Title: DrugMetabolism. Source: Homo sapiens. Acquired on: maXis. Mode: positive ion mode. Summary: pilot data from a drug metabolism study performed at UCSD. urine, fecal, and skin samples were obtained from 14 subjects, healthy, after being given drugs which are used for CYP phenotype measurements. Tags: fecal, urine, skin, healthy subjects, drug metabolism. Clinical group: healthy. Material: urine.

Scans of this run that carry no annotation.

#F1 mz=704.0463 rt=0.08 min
MZ | Relative intensity
644.009 | 999
645.012 | 114
524.796 | 55
511.282 | 48
675.806 | 48
618.089 | 41
356.978 | 40
374.901 | 38
472.918 | 38
646.026 | 33
685.030 | 33
644.367 | 31
80.942 | 29
568.764 | 29
582.751 | 29

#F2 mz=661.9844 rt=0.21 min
MZ | Relative intensity
659.982 | 999
112.893 | 329
114.891 | 212
250.879 | 117
216.920 | 114
256.817 | 99
294.863 | 85
254.818 | 82
274.879 | 77
410.850 | 77
614.890 | 75
96.920 | 74
266.855 | 74
622.032 | 74
150.022 | 72
122.926 | 65
248.876 | 63
659.866 | 63
320.875 | 62
330.014 | 62
240.839 | 58
422.759 | 58
242.930 | 57
294.905 | 55
504.870 | 55
261.923 | 52
354.834 | 52
300.822 | 50

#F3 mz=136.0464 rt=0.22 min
MZ | Relative intensity
136.046 | 999
76.073 | 48

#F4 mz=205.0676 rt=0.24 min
MZ | Relative intensity
205.068 | 999
162.999 | 142
144.991 | 140
181.010 | 88
203.154 | 78
183.059 | 68
172.020 | 59
124.035 | 51
185.049 | 47
102.966 | 42
150.953 | 42
145.048 | 37
164.999 | 37
188.091 | 32
90.051 | 30

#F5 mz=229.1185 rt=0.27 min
MZ | Relative intensity
229.118 | 999
114.063 | 316
132.064 | 204
204.969 | 179
167.074 | 103
115.070 | 91
143.002 | 91
159.967 | 75
213.993 | 75
196.058 | 72
185.095 | 69
110.065 | 63
184.999 | 63
187.057 | 56
105.936 | 50

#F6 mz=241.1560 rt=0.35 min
MZ | Relative intensity
241.154 | 999
142.945 | 112
170.036 | 62
228.012 | 62
207.016 | 52
179.079 | 45
219.873 | 45
165.052 | 43
121.030 | 38

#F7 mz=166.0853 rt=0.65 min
MZ | Relative intensity
120.078 | 999
166.084 | 369
102.968 | 67
121.081 | 65
148.086 | 55
149.060 | 46
107.044 | 41
105.030 | 39
139.123 | 39
128.046 | 36
84.954 | 31
125.986 | 31

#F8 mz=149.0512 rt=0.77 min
MZ | Relative intensity
132.003 | 999
84.959 | 775
125.042 | 428
105.031 | 347

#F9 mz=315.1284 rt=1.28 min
MZ | Relative intensity
149.059 | 999
150.063 | 192
274.097 | 96
105.033 | 93
200.999 | 93
91.051 | 91
210.950 | 82
217.144 | 82
272.027 | 76
268.097 | 71
208.944 | 65
224.266 | 62
171.002 | 57
178.917 | 57
196.964 | 57
238.900 | 57
213.006 | 48
290.863 | 48
218.936 | 45

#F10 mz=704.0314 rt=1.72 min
MZ | Relative intensity
644.010 | 999
645.012 | 132
602.022 | 102
319.698 | 70
349.004 | 68
679.669 | 62
542.303 | 60
394.077 | 57
629.716 | 57
250.979 | 51
327.691 | 45
644.097 | 45
582.790 | 38
603.045 | 36
458.811 | 34
496.890 | 34
596.723 | 34

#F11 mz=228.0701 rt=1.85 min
MZ | Relative intensity
228.068 | 999
181.072 | 103
198.073 | 99
204.964 | 83
116.067 | 52
150.050 | 48
152.104 | 45
175.147 | 43
186.957 | 39
224.957 | 37
122.054 | 34
184.956 | 34
189.989 | 34
191.140 | 34
199.080 | 34
180.059 | 32
163.142 | 31
197.038 | 29
169.071 | 28
162.990 | 25

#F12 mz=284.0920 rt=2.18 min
MZ | Relative intensity
91.051 | 999
225.072 | 918
278.089 | 622
259.070 | 572
147.079 | 515
151.045 | 446
270.074 | 446
130.048 | 434
284.092 | 358
195.038 | 352
277.085 | 346
142.018 | 333
243.048 | 251
260.061 | 245
152.025 | 239
226.076 | 207
206.045 | 201
221.051 | 201
202.067 | 189
203.035 | 189
123.054 | 163
196.045 | 157
219.049 | 157
252.086 | 157
136.073 | 145
160.024 | 145
262.084 | 145
187.920 | 138

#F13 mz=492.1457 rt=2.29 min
MZ | Relative intensity
492.142 | 999
316.110 | 659
317.114 | 189
182.064 | 181
183.065 | 178
283.120 | 140
400.805 | 112
318.107 | 99
420.488 | 91
391.417 | 88
120.078 | 82
422.085 | 80
476.962 | 80
337.111 | 71
300.938 | 69
282.121 | 63
332.115 | 63
459.161 | 63
424.879 | 60
265.178 | 58
415.078 | 58
490.280 | 58
282.927 | 55
287.000 | 55
313.036 | 55
314.096 | 55
387.001 | 55
490.140 | 55

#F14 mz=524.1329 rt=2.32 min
MZ | Relative intensity
524.133 | 999
348.104 | 577
522.154 | 490
346.125 | 273
182.066 | 131
349.109 | 122
347.116 | 120
169.107 | 103
284.132 | 96
346.082 | 74
348.019 | 74
135.066 | 68
521.154 | 66
389.072 | 61
374.957 | 59
387.998 | 59
166.085 | 57
168.105 | 57
320.968 | 55
402.913 | 50
183.066 | 48
325.107 | 48
338.912 | 48
362.859 | 48
412.901 | 48
144.991 | 46
165.065 | 46
331.132 | 46

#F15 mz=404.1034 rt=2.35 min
MZ | Relative intensity
404.100 | 999
228.072 | 426
229.069 | 138
319.298 | 90
388.012 | 86
346.054 | 75
374.002 | 68
378.092 | 64
208.138 | 57
270.080 | 55
346.977 | 55
266.897 | 53
304.323 | 53
359.890 | 53
129.086 | 50
281.034 | 44
383.041 | 44
150.056 | 42
250.857 | 42
337.121 | 42
164.074 | 40
207.139 | 40
247.128 | 40
314.949 | 40
282.931 | 37
386.165 | 37
402.224 | 37
330.970 | 35

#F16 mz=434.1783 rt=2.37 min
MZ | Relative intensity
434.184 | 999
199.114 | 185
258.149 | 168
166.082 | 69
240.135 | 66
348.082 | 55
194.911 | 48
359.069 | 48
373.229 | 45
316.084 | 43
318.889 | 43
215.102 | 38
352.122 | 36
150.937 | 35
160.074 | 35
258.084 | 35
404.894 | 35
272.904 | 33
314.907 | 29
354.831 | 29
365.133 | 29
200.079 | 28
259.147 | 28
260.159 | 28
372.225 | 28

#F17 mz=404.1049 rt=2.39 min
MZ | Relative intensity
404.102 | 999
228.067 | 631
312.911 | 79
386.203 | 77
151.115 | 74
228.037 | 72
338.113 | 72
203.092 | 62
358.994 | 62
198.061 | 59
295.027 | 59
196.041 | 57
287.943 | 57
327.195 | 57
178.048 | 54
181.096 | 54
315.111 | 54
231.085 | 52
385.197 | 52
133.082 | 49
162.053 | 49
325.068 | 49
334.973 | 49
316.916 | 47
337.110 | 47
163.076 | 45
244.894 | 45
344.875 | 45

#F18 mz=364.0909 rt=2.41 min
MZ | Relative intensity
364.087 | 999
165.096 | 641
136.077 | 522
181.002 | 507
135.052 | 388
152.071 | 388
274.003 | 388
313.031 | 388
280.022 | 358
163.040 | 328
322.930 | 328
190.048 | 298
299.016 | 298
362.109 | 298
253.187 | 283
184.094 | 268
329.118 | 268
118.918 | 253
321.242 | 239

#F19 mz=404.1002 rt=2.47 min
MZ | Relative intensity
228.068 | 999
404.103 | 134
290.058 | 67
198.071 | 65
307.079 | 65
321.931 | 65
163.075 | 60
377.798 | 60
194.101 | 57
298.907 | 57
356.060 | 57
287.156 | 55
346.955 | 55
387.930 | 52
141.006 | 47
150.052 | 47
229.074 | 47
282.133 | 45
282.067 | 42
196.065 | 40
230.073 | 40

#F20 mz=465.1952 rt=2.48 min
MZ | Relative intensity
465.195 | 999
407.188 | 135
203.075 | 73
365.098 | 73
291.180 | 64
187.077 | 57
459.473 | 46
191.143 | 42
381.372 | 40
407.241 | 40
276.949 | 38
282.944 | 38
291.152 | 38
346.072 | 38
396.906 | 38
235.011 | 37
397.794 | 37
409.847 | 37
242.008 | 33
364.956 | 33
454.029 | 33
252.164 | 31
220.022 | 29
285.096 | 29

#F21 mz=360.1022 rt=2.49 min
MZ | Relative intensity
360.104 | 999
164.078 | 178
271.124 | 93
167.101 | 81
250.084 | 81
313.110 | 81
281.003 | 75
147.060 | 72
294.175 | 69
348.988 | 69
183.103 | 66
352.838 | 66
313.990 | 63
330.931 | 63
299.066 | 60
327.116 | 60
319.020 | 57
170.087 | 51

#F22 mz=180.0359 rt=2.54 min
MZ | Relative intensity
180.036 | 999
168.064 | 232
165.009 | 143
122.059 | 132
152.075 | 117
151.055 | 94
144.084 | 89
167.065 | 86
138.064 | 77
143.882 | 69
135.066 | 66
139.970 | 57
84.953 | 54
139.063 | 54
166.049 | 54
163.060 | 52
150.049 | 49

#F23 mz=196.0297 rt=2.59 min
MZ | Relative intensity
196.030 | 999
148.060 | 138
163.048 | 116
178.021 | 86
175.129 | 73
162.996 | 63
143.991 | 46
107.069 | 37
121.021 | 37
91.051 | 33
179.027 | 32
164.060 | 27
190.961 | 27
175.031 | 23

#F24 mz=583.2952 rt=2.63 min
MZ | Relative intensity
583.297 | 999
275.998 | 92
478.763 | 84
485.071 | 84
309.940 | 76
462.499 | 76
474.471 | 76
465.885 | 69
526.307 | 69
553.163 | 66
418.337 | 64
519.144 | 64
223.935 | 61
285.113 | 61
411.942 | 61
427.050 | 61
338.882 | 58
489.852 | 58
391.903 | 56
501.691 | 56
401.160 | 53
446.988 | 53
482.874 | 53
405.214 | 51
342.960 | 48
480.054 | 48
215.987 | 46
413.972 | 46

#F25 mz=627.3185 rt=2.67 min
MZ | Relative intensity
624.030 | 999
627.322 | 735
625.023 | 93
623.049 | 85
569.130 | 60
450.165 | 54
554.972 | 51
586.997 | 51
133.069 | 49
336.943 | 49
341.110 | 49
274.154 | 47
416.072 | 47
611.357 | 47
621.996 | 47
300.092 | 46
455.055 | 46
316.984 | 44
330.093 | 44
537.867 | 44
333.054 | 42
351.068 | 42
453.042 | 42
503.002 | 42
503.047 | 41
173.072 | 39
237.020 | 39
276.935 | 39

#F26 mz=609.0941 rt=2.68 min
MZ | Relative intensity
433.060 | 999
451.075 | 392
609.097 | 328
434.065 | 241
452.081 | 120
221.042 | 110
239.065 | 108
551.430 | 108
453.075 | 95
435.069 | 90
545.086 | 85
337.096 | 82
459.049 | 79
402.805 | 77
433.120 | 77
185.812 | 74
303.011 | 72
529.977 | 72
412.973 | 69
522.784 | 67
523.176 | 61
566.507 | 61
491.075 | 59
437.058 | 51
507.934 | 51
286.981 | 49
506.536 | 49
187.001 | 46

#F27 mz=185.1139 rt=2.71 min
MZ | Relative intensity
185.113 | 999
163.003 | 130
177.981 | 105
163.929 | 100
163.112 | 97
116.065 | 83
155.044 | 83
181.019 | 83
161.059 | 78
152.075 | 67
142.995 | 64
153.960 | 64
167.018 | 64
141.957 | 61
155.975 | 58
117.970 | 55
166.999 | 55
145.931 | 53
161.965 | 53
140.003 | 50
141.939 | 47
183.036 | 47

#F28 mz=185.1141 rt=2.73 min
MZ | Relative intensity
185.114 | 999
145.102 | 194
181.936 | 160
159.967 | 130
169.979 | 114
128.942 | 97
158.996 | 90
161.036 | 80
162.998 | 77
162.100 | 63

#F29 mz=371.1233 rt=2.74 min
MZ | Relative intensity
371.121 | 999
190.079 | 580
221.030 | 428
220.040 | 282
204.025 | 220
222.035 | 177
247.944 | 118
369.218 | 118
269.017 | 115
185.112 | 99
321.050 | 99
339.722 | 99
205.079 | 96
191.086 | 93
250.946 | 93
328.985 | 93
177.117 | 90
328.000 | 90
218.009 | 87
353.132 | 84
333.278 | 81
190.030 | 78
312.137 | 78
140.052 | 71
335.146 | 71
206.023 | 68
208.921 | 68
339.148 | 68

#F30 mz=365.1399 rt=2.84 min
MZ | Relative intensity
365.136 | 999
150.090 | 180
152.089 | 168
214.053 | 141
168.101 | 121
184.096 | 98
149.069 | 91
295.940 | 80
303.065 | 80
168.079 | 73
166.076 | 64
252.940 | 64
283.003 | 64
196.044 | 59
216.053 | 59
200.038 | 57
234.083 | 57
182.080 | 55
167.069 | 52
149.023 | 50
283.171 | 50
153.091 | 48
298.076 | 48
151.091 | 46
271.132 | 46
363.220 | 46
151.074 | 39
363.252 | 39

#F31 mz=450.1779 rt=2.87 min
MZ | Relative intensity
274.144 | 999
450.179 | 891
189.053 | 159
276.158 | 137
275.147 | 120
294.911 | 44
137.093 | 35
393.247 | 32
133.061 | 29
191.215 | 29
388.900 | 28
190.059 | 26
445.451 | 26
177.166 | 25
446.749 | 25
150.083 | 24
407.037 | 24
428.109 | 24
273.306 | 23
431.076 | 23
432.229 | 23
202.170 | 22
378.443 | 22
239.026 | 21
330.002 | 21

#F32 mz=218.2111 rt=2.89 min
MZ | Relative intensity
218.214 | 999
200.201 | 69
102.088 | 59
195.103 | 49
106.080 | 43
199.006 | 41
195.962 | 33

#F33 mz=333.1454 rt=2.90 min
MZ | Relative intensity
331.132 | 999
333.147 | 822
149.061 | 451
151.098 | 133
150.087 | 118
271.158 | 92
298.149 | 90
170.105 | 87
182.065 | 87
290.174 | 82
183.055 | 77
330.792 | 77
150.041 | 74
316.132 | 72
269.115 | 69
149.031 | 67
244.112 | 67
246.909 | 67
275.066 | 67
241.078 | 61
283.067 | 61
272.930 | 59
273.148 | 59
223.125 | 56
331.201 | 56
181.986 | 54
331.254 | 54
248.877 | 51

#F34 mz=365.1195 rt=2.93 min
MZ | Relative intensity
251.184 | 999
305.020 | 930
202.107 | 837
228.067 | 767
272.004 | 744
303.129 | 697
185.073 | 674
295.202 | 627
243.090 | 534
237.145 | 511
164.918 | 488
250.948 | 488
279.122 | 488
335.093 | 442
232.924 | 418
245.078 | 395
249.091 | 395
334.094 | 372

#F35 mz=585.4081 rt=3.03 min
MZ | Relative intensity
275.221 | 999
276.226 | 225
274.234 | 119
356.125 | 94
267.036 | 85
174.043 | 82
481.555 | 77
318.793 | 70
404.180 | 68
217.036 | 65
291.151 | 65
318.858 | 63
497.824 | 60
357.888 | 58
440.059 | 58
529.264 | 58
236.066 | 56
363.941 | 56
296.872 | 53
472.831 | 53
551.826 | 53
82.941 | 48
373.263 | 48
558.019 | 48
565.226 | 48
251.000 | 46
277.229 | 46
338.099 | 46

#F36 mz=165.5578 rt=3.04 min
MZ | Relative intensity
125.054 | 999
84.957 | 942
110.060 | 443
143.998 | 443
160.093 | 307
148.067 | 295
103.027 | 261
100.057 | 238
136.039 | 238
126.059 | 204

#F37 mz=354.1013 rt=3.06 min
MZ | Relative intensity
354.099 | 999
274.144 | 986
189.052 | 241
275.144 | 64
246.151 | 52
309.167 | 52
143.054 | 47
273.136 | 44
190.058 | 42
338.174 | 42
84.078 | 41
189.140 | 38
255.135 | 38
302.910 | 36
337.828 | 36
147.043 | 35
143.078 | 33
164.919 | 33
86.091 | 31
270.000 | 31
272.166 | 30
276.143 | 30
233.077 | 27
153.108 | 25
333.972 | 25
338.884 | 25

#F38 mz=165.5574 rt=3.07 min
MZ | Relative intensity
125.981 | 999
84.955 | 796
157.048 | 576
104.050 | 474
148.073 | 457
130.049 | 440
138.011 | 390
126.062 | 356
139.056 | 356
143.992 | 339

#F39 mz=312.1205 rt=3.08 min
MZ | Relative intensity
312.120 | 999
149.057 | 278
310.206 | 271
230.067 | 93
277.154 | 79
150.067 | 63
131.083 | 59
270.916 | 59
227.011 | 52
244.084 | 50
159.025 | 48
260.112 | 43
310.138 | 41
150.092 | 39
85.026 | 38
158.054 | 38
236.070 | 38
245.074 | 38
252.957 | 38
177.037 | 36
291.022 | 36
252.881 | 34
268.067 | 34
210.863 | 32
271.114 | 32
121.098 | 30
194.086 | 30
235.115 | 30

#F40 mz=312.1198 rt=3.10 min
MZ | Relative intensity
312.120 | 999
310.203 | 722
85.026 | 330
251.129 | 161
121.100 | 100
149.057 | 90
276.145 | 78
168.107 | 72
144.093 | 66
220.057 | 62
208.107 | 58
217.049 | 56
270.007 | 56
105.031 | 54
149.098 | 54
164.928 | 54
278.159 | 54
90.975 | 52
187.003 | 52
141.139 | 50
93.048 | 48
234.878 | 48
167.065 | 46
237.096 | 46
93.065 | 42
139.111 | 42
165.088 | 42
179.108 | 42

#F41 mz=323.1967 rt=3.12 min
MZ | Relative intensity
323.200 | 999
202.130 | 124
170.986 | 88
279.087 | 85
160.960 | 82
191.099 | 78
227.141 | 72
121.099 | 69
186.017 | 69
227.124 | 69
172.948 | 52

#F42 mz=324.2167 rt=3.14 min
MZ | Relative intensity
324.220 | 999
119.083 | 321
121.101 | 175
277.048 | 114
163.115 | 105
131.029 | 91
241.122 | 91
204.088 | 85
208.102 | 79
239.997 | 79
145.051 | 76
280.975 | 76
294.914 | 76
95.036 | 70
180.114 | 67
321.069 | 67
281.104 | 64
301.992 | 64
227.103 | 61
312.073 | 61
282.066 | 58
288.244 | 58
159.108 | 55
254.931 | 55
300.945 | 55
265.259 | 50
302.067 | 50

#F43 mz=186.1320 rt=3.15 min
MZ | Relative intensity
163.113 | 999
127.092 | 401
181.127 | 161
145.105 | 116
186.129 | 97
164.117 | 79
89.038 | 77
145.930 | 66
104.027 | 61
161.945 | 61
165.110 | 57
174.963 | 57
143.994 | 54
181.949 | 50
79.020 | 45
75.023 | 43
161.097 | 43
145.088 | 41
163.962 | 36

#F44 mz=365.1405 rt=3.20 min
MZ | Relative intensity
207.120 | 999
264.985 | 864
306.909 | 837
222.953 | 756
348.212 | 729
346.053 | 702
260.990 | 675
214.931 | 648
307.001 | 621
241.022 | 540
304.923 | 513
348.181 | 513
270.155 | 486
257.983 | 432

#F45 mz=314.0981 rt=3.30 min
MZ | Relative intensity
314.097 | 999
149.058 | 648
136.073 | 120
194.996 | 62
150.059 | 56
164.016 | 50
256.099 | 50
212.873 | 47
74.972 | 40
254.089 | 40
193.016 | 37
230.881 | 37
242.906 | 37
253.044 | 37
256.267 | 37
255.890 | 34
299.063 | 34
212.961 | 32
227.115 | 32
312.254 | 32
201.053 | 29
248.751 | 29
255.129 | 29
256.123 | 29
265.855 | 29
213.099 | 28
256.163 | 28
269.031 | 26

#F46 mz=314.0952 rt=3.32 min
MZ | Relative intensity
314.096 | 999
149.057 | 578
85.024 | 60
282.126 | 46
288.928 | 43
271.075 | 39
297.120 | 37
287.116 | 36
208.148 | 35
215.015 | 33
226.991 | 33
282.086 | 33
241.076 | 32
105.034 | 30
177.011 | 30
194.999 | 30
213.139 | 30
244.026 | 30
256.904 | 30
281.111 | 30
185.023 | 29
230.843 | 29
242.920 | 29
270.117 | 29
277.141 | 29
291.022 | 29
271.054 | 28
150.031 | 26

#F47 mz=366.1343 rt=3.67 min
MZ | Relative intensity
366.139 | 999
264.956 | 248
313.149 | 248
347.186 | 248
263.173 | 239
253.884 | 222
300.928 | 213
309.096 | 213
341.018 | 196
364.226 | 196
361.888 | 188
177.080 | 179
157.082 | 145

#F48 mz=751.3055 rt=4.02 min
MZ | Relative intensity
437.192 | 999
438.201 | 551
729.950 | 126
553.968 | 97
538.015 | 94
448.075 | 91
717.064 | 78
630.948 | 75
303.124 | 68
640.443 | 68
687.961 | 68
749.028 | 68
460.863 | 65
535.782 | 65
337.104 | 62
437.283 | 62
582.795 | 62
685.025 | 62
722.572 | 62
331.878 | 58
665.478 | 58
688.983 | 58
437.143 | 52
645.003 | 52
707.039 | 52
733.091 | 52

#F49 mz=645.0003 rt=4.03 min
MZ | Relative intensity
554.603 | 999
516.913 | 850
594.021 | 680
524.648 | 659
567.000 | 638
575.070 | 553
391.082 | 489
483.957 | 468
496.791 | 468
431.835 | 446
486.422 | 446
633.111 | 446
547.961 | 425
552.869 | 404
600.983 | 404
437.192 | 383
507.247 | 383
568.896 | 383
641.299 | 383
350.919 | 361
397.063 | 361
520.776 | 361
534.513 | 361
564.826 | 361
436.980 | 340
579.032 | 340
602.009 | 340

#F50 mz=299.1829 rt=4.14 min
MZ | Relative intensity
299.185 | 999
248.873 | 102
264.964 | 84
208.034 | 75
257.098 | 72
297.238 | 69
112.117 | 63
239.167 | 60
257.003 | 60
264.236 | 54
237.034 | 51

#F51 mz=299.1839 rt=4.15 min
MZ | Relative intensity
299.181 | 999
209.029 | 49
256.105 | 43
209.941 | 41
260.129 | 38
230.938 | 36
248.117 | 36
240.143 | 32
192.026 | 31
